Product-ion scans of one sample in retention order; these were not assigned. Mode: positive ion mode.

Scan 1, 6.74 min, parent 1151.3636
strong (>30%): 782.5670 760.5861 1151.3608
medium (5-30%): 184.0729 783.5748 761.5760 723.4992
weak (<5%): 781.5698 784.5721 783.5493

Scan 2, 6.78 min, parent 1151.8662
strong (>30%): 1151.8553 760.5863 782.5643
medium (5-30%): 783.5734 786.5968 761.5966 810.5942 787.5871 184.0733
weak (<5%): 761.5668 664.6190 761.5776 665.6291 665.6062 811.6054 734.5617 774.6094 772.5602

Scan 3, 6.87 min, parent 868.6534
strong (>30%): 810.5971
medium (5-30%): 868.6506 184.0739
weak (<5%): 683.5910 769.5607

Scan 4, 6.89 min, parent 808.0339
strong (>30%): 787.6039 786.5974 184.0735 788.6027
medium (5-30%): 749.5077 625.5190 185.0754 603.5372
weak (<5%): 146.9828

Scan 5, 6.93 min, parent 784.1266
strong (>30%): 184.0730
medium (5-30%): 185.0745
weak (<5%): 125.0004 781.5495 782.5564 759.5659 763.5970 758.5731

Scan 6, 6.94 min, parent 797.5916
strong (>30%): 184.0732 786.6008
medium (5-30%): 185.0757 749.5115
weak (<5%): 625.5162 656.5611 787.6050

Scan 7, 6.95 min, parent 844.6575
strong (>30%): 786.6005
medium (5-30%): 844.6492 184.0733
weak (<5%): 604.5371

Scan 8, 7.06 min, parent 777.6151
strong (>30%): 386.2777 385.2742 636.5452 392.2935 393.2966
medium (5-30%): 184.0729 185.0760 509.2852 186.0776 388.2922 759.5511 387.2912
weak (<5%): 508.2832 390.2784

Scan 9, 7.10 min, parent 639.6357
strong (>30%): 534.5247 639.6332 552.5339 264.2676
medium (5-30%): 88.1135 516.5145 282.2756
weak (<5%): 622.4238 540.5428 252.2686 622.3946 621.6026

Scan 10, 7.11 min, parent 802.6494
strong (>30%): 744.5913 184.0721
medium (5-30%): 185.0759 385.2723 418.3074 703.5601 768.5859 774.6212 186.0767 746.5887 661.5670 364.2521
weak (<5%): 387.2862 742.5751

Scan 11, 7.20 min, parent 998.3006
strong (>30%): 998.2872
medium (5-30%): 371.1049 355.0702 429.0910 445.1208 963.2431 341.0123 981.5964 963.2769 503.1016 281.0492
weak (<5%): 519.1437 267.0020 593.1649 722.5562 722.5106 207.0284 297.0806

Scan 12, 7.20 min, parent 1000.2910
strong (>30%): 1000.2909
medium (5-30%): 371.0970 965.2532 373.0978 790.5093 605.3203 355.0699 503.1056 429.0920 445.1149 356.0724
weak (<5%): 357.0697 768.6007 431.0899 446.1255 281.0459 430.0869 372.1038

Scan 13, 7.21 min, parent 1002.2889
strong (>30%): 1002.2894
medium (5-30%): 355.0680 967.2675 447.1322 373.0899 506.1129 448.1181 357.0708 371.1063 967.2064 607.3284 356.0698 359.0608 800.8898
weak (<5%): 762.5994 605.3092 374.0942 446.1186

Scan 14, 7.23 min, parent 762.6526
strong (>30%): 184.0730
medium (5-30%): 760.1666 125.0003 510.3564
weak (<5%): 492.3453 86.0979 184.9620 579.5345 185.0743 166.0629

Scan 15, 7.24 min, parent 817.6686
strong (>30%): 817.6746
medium (5-30%): 759.6359 184.0732
weak (<5%): 758.5988 759.5598 634.6153 761.5869 465.3483 799.6594 579.5394 758.5245 788.0909 637.5927 758.5051 760.5721 185.0734 655.6085 730.5697

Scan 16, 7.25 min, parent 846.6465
strong (>30%): 846.6407 788.6174
medium (5-30%): 184.0732 763.6060

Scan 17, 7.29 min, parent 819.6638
strong (>30%): 579.5342 720.5529 760.5343
medium (5-30%): 759.5079 761.5880 184.0727 636.5447
weak (<5%): 811.6663 614.5594 506.3602 761.6563 504.3358 677.4861 716.4652

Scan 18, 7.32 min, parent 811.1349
strong (>30%): 184.0735
medium (5-30%): 788.6161 751.5267 627.5328 774.5721 752.5264
weak (<5%): 650.5863 605.5497 793.6594 628.5362 124.9998

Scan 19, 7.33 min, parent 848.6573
strong (>30%): 848.6528 790.6224
medium (5-30%): 184.0728 789.6206
weak (<5%): 185.0778

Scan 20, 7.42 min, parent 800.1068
strong (>30%): 184.0731
medium (5-30%): 800.1074 788.6188 789.6183
weak (<5%): 124.9998 781.6567

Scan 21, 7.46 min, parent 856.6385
strong (>30%): 856.6414
medium (5-30%): 798.6323 184.0724
weak (<5%): 796.6357 797.5037 797.6202

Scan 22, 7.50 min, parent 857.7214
strong (>30%): 799.6606
medium (5-30%): 184.0730
weak (<5%): 797.6381 798.6382

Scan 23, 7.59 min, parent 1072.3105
strong (>30%): 1072.3064
medium (5-30%): 371.0999 355.0700 1037.2684 445.1181 429.0882 503.1064
weak (<5%): 281.0528 341.0178 519.1415 577.1276 1021.2407 266.9970 221.0839 297.0787 415.0406 815.2111 223.0628

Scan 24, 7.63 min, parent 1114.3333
strong (>30%): 1114.3331
medium (5-30%): 805.1098
weak (<5%): 805.0829 994.5539 821.6464 59.0644

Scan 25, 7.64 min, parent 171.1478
strong (>30%): 171.1489
medium (5-30%): 129.1027 55.0596 89.0742
weak (<5%): 88.0790 72.0474 84.0845 126.1119 154.0710 128.0602 89.0683 83.0874 153.0941 128.9586 93.0590

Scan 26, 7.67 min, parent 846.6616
strong (>30%): 788.6713
medium (5-30%): 184.0728 787.6674
weak (<5%): 787.5555 788.5931 185.0757

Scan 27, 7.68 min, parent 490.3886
strong (>30%): 100.1134
medium (5-30%): 83.0881

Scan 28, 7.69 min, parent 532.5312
strong (>30%): 532.5302 515.4111 151.0969
medium (5-30%): 143.0159 329.2129 133.0866 89.0609 333.2974
weak (<5%): 329.2310 55.0200 347.3214 403.2449

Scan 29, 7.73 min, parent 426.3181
strong (>30%): 426.3191
medium (5-30%): 417.3169 162.9468 264.2711 222.0203
weak (<5%): 184.0737 404.3306 118.9179 396.7861 307.1968 86.0965 100.1112 411.3174 374.3780 136.9280 91.0541 294.2019 285.1912

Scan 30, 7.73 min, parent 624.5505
strong (>30%): 589.5233 624.5569 339.2900 325.2745
medium (5-30%): 327.2882 337.2739 607.5308
weak (<5%): 135.1144

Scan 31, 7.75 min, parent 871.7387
strong (>30%): 813.6838
medium (5-30%): 871.7341 184.0732

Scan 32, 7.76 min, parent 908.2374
strong (>30%): 908.2357
medium (5-30%): 355.0710 371.1006 445.1196 429.0894
weak (<5%): 281.0503 341.0202 850.6698 849.6710 849.6412 297.0826 267.0015 519.1454 223.0616 521.1171 415.0370 503.0981 207.0294

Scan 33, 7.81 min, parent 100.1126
strong (>30%): 55.0582 83.0883 100.1148
weak (<5%): 53.0423

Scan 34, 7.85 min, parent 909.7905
strong (>30%): 851.6708
medium (5-30%): 792.6681 810.6833 630.6163 184.0724
weak (<5%): 850.6697 612.6031 264.2669

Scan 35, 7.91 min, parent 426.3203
strong (>30%): 426.3216
medium (5-30%): 417.3132 162.9462 100.1133 262.2523 222.0216
weak (<5%): 264.2639 411.3050 184.0719 118.9201 406.3309 308.2101 387.7705 295.2042 409.2909 88.1120 125.0016 166.0632

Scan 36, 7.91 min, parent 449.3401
strong (>30%): 449.3404 59.0635
medium (5-30%): 350.3471 419.3175 350.2288
weak (<5%): 84.0813 409.8208 428.8181

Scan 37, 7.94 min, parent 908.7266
strong (>30%): 850.6683
medium (5-30%): 908.7228 184.0719
weak (<5%): 826.6722 764.5918 492.3737

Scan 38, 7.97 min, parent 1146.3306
strong (>30%): 1146.3303
medium (5-30%): 371.1017 1111.2927 355.0692 429.0895 445.1205
weak (<5%): 503.1104 281.0528 341.0178 519.1436 577.1301 1095.2577 266.9982 221.0841 297.0853 223.0643 835.6660

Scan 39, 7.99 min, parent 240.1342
strong (>30%): 240.1376 127.0860 85.0412
medium (5-30%): 223.1216 198.1257 84.0841 198.0840 156.0775 89.0593 149.0224 114.0320
weak (<5%): 198.1329 115.0172 155.1176 223.1092 157.1368 138.0698 59.0511

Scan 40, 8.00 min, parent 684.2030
strong (>30%): 684.2047
medium (5-30%): 429.0898 341.0186 355.0698
weak (<5%): 221.0844 207.0318 281.0506 267.0004 400.9782 295.1013 147.0677 445.1219 489.0539 324.9870 475.0071

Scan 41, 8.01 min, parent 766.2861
strong (>30%): 766.2831
medium (5-30%): 100.1102 184.0742 625.5056
weak (<5%): 306.2780

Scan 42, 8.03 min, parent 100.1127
strong (>30%): 55.0584 83.0883 100.1148
weak (<5%): 53.0427

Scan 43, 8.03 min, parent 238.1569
strong (>30%): 238.1545 196.1441 196.1068 221.1494
medium (5-30%): 137.0698 154.0960 137.0311 154.0619 113.0357 84.0841 95.0298 221.1084 179.0899 88.1134 127.0845 112.0463 111.0580
weak (<5%): 126.0913

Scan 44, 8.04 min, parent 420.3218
strong (>30%): 420.3197
medium (5-30%): 411.3120 162.9474 325.0477 264.2698
weak (<5%): 367.3314 313.0034 250.2538 385.3396 222.0189 325.0320 329.1566 184.0708 392.3134 385.2684 118.9213 149.0242 403.1586

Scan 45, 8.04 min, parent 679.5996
strong (>30%): 679.5955
medium (5-30%): 59.0633 580.5879
weak (<5%): 490.4068 603.5886 383.3225 382.2982 602.5772 602.5222 262.2597 662.5349 620.5928 379.2802 562.5739 579.5848 381.2956 581.5373 545.4524

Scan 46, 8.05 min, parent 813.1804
strong (>30%): 184.0739 801.6878 802.6890 813.1713
medium (5-30%): 764.5909 765.5966 640.5970 641.5997
weak (<5%): 795.6688 185.0734 811.6555

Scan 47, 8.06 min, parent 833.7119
strong (>30%): 833.7029
medium (5-30%): 184.0734
weak (<5%): 774.5783 775.6357 650.5861 650.5107 671.6655 774.5065 185.0780 764.5895 670.6677 804.1236 640.6035 823.6591 635.6490 669.6528

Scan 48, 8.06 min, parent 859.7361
strong (>30%): 801.6833
medium (5-30%): 859.7307 184.0732

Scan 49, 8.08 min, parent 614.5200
strong (>30%): 614.5203
medium (5-30%): 100.1123 579.5280
weak (<5%): 563.3345 83.0878 549.3189 313.2721 579.3629 579.3815 252.9866 281.0110 341.2839 266.9973 429.2525 177.1142 369.3267 314.2743 133.0849

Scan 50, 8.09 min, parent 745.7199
strong (>30%): 628.6046 646.6144 745.7147
medium (5-30%): 264.2693 610.5945 262.2537
weak (<5%): 184.0734 604.5475 282.2827

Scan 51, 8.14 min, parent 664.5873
strong (>30%): 646.6127 664.5964 629.5467
medium (5-30%): 628.6020 264.2687 339.2899 647.5615 365.3047 616.6039 367.3215 337.2732 565.5652
weak (<5%): 252.2700 282.2793

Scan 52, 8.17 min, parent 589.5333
strong (>30%): 589.5275
medium (5-30%): 370.3549 59.0630 572.4861
weak (<5%): 571.5560 369.3582

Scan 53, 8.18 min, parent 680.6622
strong (>30%): 663.4546 680.6649
medium (5-30%): 607.3889 551.3260 495.2723 593.5909 617.5972
weak (<5%): 635.6215 495.2527 617.6171 59.0634 565.5321 662.6373 250.2520 309.3298

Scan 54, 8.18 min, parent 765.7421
strong (>30%): 666.6414 648.6295 765.7418
medium (5-30%): 580.5362 630.6116
weak (<5%): 579.5375 282.2830 184.0722 705.4962 666.5649 282.2735 132.1396 366.3829 631.5771 647.6169

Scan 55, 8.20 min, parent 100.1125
strong (>30%): 55.0580 83.0879 100.1146
weak (<5%): 53.0426

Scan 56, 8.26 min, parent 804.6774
strong (>30%): 184.0734
medium (5-30%): 185.0766 745.4774 746.5936 186.0771
weak (<5%): 621.4926 531.4050 786.6904 802.1198

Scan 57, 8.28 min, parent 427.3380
strong (>30%): 418.3224 264.2696 162.9466
medium (5-30%): 406.3433 222.0228 118.9209 412.3215 295.1945
weak (<5%): 136.9329 184.0668 100.1096 93.0694 418.8149 376.4021 185.1135 82.0650 81.0683 308.2103

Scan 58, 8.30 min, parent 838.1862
strong (>30%): 778.6107 654.6179
medium (5-30%): 779.6136 838.1868 655.6213

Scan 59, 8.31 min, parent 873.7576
strong (>30%): 815.7026
medium (5-30%): 873.7531 184.0737

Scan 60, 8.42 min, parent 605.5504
strong (>30%): 264.2698 265.2727 587.5969 236.2376 237.2415
medium (5-30%): 282.2774 575.5951 283.2854 250.2545 252.2694 253.2725 251.2558 224.2381 255.2571 254.2493
weak (<5%): 279.1147 340.3576 603.6812

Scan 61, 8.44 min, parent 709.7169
strong (>30%): 709.7136 604.6038
medium (5-30%): 622.6161 88.1132 236.2368
weak (<5%): 610.6193 586.5906 264.2676 254.2500 610.5986

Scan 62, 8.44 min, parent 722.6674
strong (>30%): 605.6075 623.6176
medium (5-30%): 369.3517 604.6041 236.2374 587.5964 237.2407 622.6165
weak (<5%): 264.2689 100.1128 265.2733 687.5739 575.5951

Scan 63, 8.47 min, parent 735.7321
strong (>30%): 735.7298 630.6158
medium (5-30%): 648.6365 636.6297 88.1122 618.6176 264.2692 262.2522 718.5363
weak (<5%): 612.6064 282.2799 339.2881 184.0746 600.6126 278.2821 250.2538

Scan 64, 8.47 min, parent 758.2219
strong (>30%): 758.2221
medium (5-30%): 281.0511 503.1070 429.0885 341.0180 355.0703 415.0365
weak (<5%): 221.0823 184.0726 207.0316 147.0654 326.9659 295.1039 266.9978 475.0039 369.1230

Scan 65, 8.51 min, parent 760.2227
strong (>30%): 760.2183
medium (5-30%): 184.0724 281.0474
weak (<5%): 282.0527 505.1134 429.0943 283.0489 505.0940 417.0364 503.1071 431.0772 431.0951 430.0891 343.0135 341.0134 221.0853 504.1236 223.0806

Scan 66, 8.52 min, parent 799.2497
strong (>30%): 799.2491 184.0721
medium (5-30%): 782.5729 670.5983 684.6275 59.0631 760.5783 783.5610 781.6657 769.1246
weak (<5%): 591.4538 391.2778 769.1520 337.2735 670.6301 760.6443 739.3970 671.6290

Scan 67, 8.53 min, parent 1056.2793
strong (>30%): 1056.2783
medium (5-30%): 371.1028 355.0680 445.1196 429.0905
weak (<5%): 341.0169 281.0512 519.1387 503.1057 266.9976 297.0828 223.0632 593.1636

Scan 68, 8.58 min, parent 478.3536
strong (>30%): 88.1130
medium (5-30%): 88.0767
weak (<5%): 427.8314

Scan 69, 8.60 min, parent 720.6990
strong (>30%): 720.6990
medium (5-30%): 579.5333 59.0632 619.6228
weak (<5%): 644.6329 369.3537 621.6348 184.0731 661.5396 605.5481 601.6017 703.5648 618.6252 633.6501 660.6245 88.1137 703.4803 718.2880

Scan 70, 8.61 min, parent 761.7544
strong (>30%): 644.6352 662.6434
medium (5-30%): 761.7480 184.0735 264.2685 626.6250
weak (<5%): 278.2850 185.0772

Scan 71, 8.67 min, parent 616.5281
strong (>30%): 369.3514 616.5237
medium (5-30%): 599.4934
weak (<5%): 557.1677 243.2093 231.1587 161.1310 287.2744 233.2268 147.1182 100.1114 247.2387 101.1157 257.2283

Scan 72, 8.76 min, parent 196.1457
strong (>30%): 154.9774 113.9508 196.1433
medium (5-30%): 154.0995 112.0510 69.9626 71.9437 154.0594
weak (<5%): 179.0980 161.0977 131.9567 137.1088 137.0727 137.0309

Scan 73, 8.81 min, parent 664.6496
strong (>30%): 646.6463 629.5401 565.5704
medium (5-30%): 264.2671 647.5453 628.6363 298.3143 552.3427 646.5778 496.2603 607.3873 369.3540 608.3959 647.6512 282.2806 377.2534
weak (<5%): 316.3269 629.5934

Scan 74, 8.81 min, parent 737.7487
strong (>30%): 737.7469 632.6342 88.1136 650.6450
medium (5-30%): 264.2689 614.6229
weak (<5%): 638.6444 282.2807

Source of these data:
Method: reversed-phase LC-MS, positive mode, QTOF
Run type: pooled QC
Dataset: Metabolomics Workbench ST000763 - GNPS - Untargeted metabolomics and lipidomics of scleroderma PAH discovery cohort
